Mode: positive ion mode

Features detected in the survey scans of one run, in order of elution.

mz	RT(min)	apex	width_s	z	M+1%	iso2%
479.344	16.59	1.0e1	5	-	-	-
666.679	16.60	3.6e1	6	-	-	-
534.506	16.60	3.3e1	4	-	-	-
331.215	16.60	1.3e1	5	-	-	-
590.566	16.61	5.2e1	6	-	-	-
401.292	16.61	4.1e1	5	-	-	-
443.340	16.61	2.8e1	8	-	-	-
385.299	16.61	2.7e1	5	-	-	-
547.505	16.61	2.6e1	4	-	-	-
341.268	16.61	1.9e1	8	-	-	-
778.724	16.61	1.1e1	4	-	-	-
647.628	16.62	5.3e1	13	-	-	-
646.620	16.62	5.0e1	4	-	-	-
631.601	16.62	3.7e1	10	-	-	-
703.561	16.62	3.3e1	3	-	-	-
668.654	16.62	3.2e1	5	-	-	-
485.391	16.62	2.5e1	3	-	-	-
509.480	16.62	2.4e1	6	-	-	-
112.019	16.62	2.1e1	7	-	-	-
617.581	16.63	4.1e1	8	-	-	-
357.265	16.63	3.9e1	9	-	-	-
687.655	16.63	3.1e1	7	-	-	-
615.551	16.63	3.0e1	5	-	-	-
102.089	16.63	2.5e1	6	-	-	-
407.342	16.63	2.1e1	4	-	-	-
701.655	16.63	2.1e1	7	-	-	-
730.704	16.63	2.0e1	5	-	-	-
542.567	16.63	1.6e1	4	-	-	-
759.696	16.63	1.4e1	4	-	-	-
593.582	16.63	5.5e1	6	-	-	-
579.563	16.63	4.4e1	6	-	-	-
628.567	16.63	3.3e1	6	-	-	-
704.680	16.63	3.1e1	6	-	-	-
313.247	16.63	2.9e1	3	-	-	-
520.494	16.63	2.9e1	6	-	-	-
532.485	16.63	2.8e1	4	-	-	-
614.562	16.63	2.8e1	5	-	-	-
685.641	16.63	2.3e1	5	-	-	-
703.695	16.63	2.2e1	7	-	-	-
598.630	16.63	2.0e1	4	-	-	-
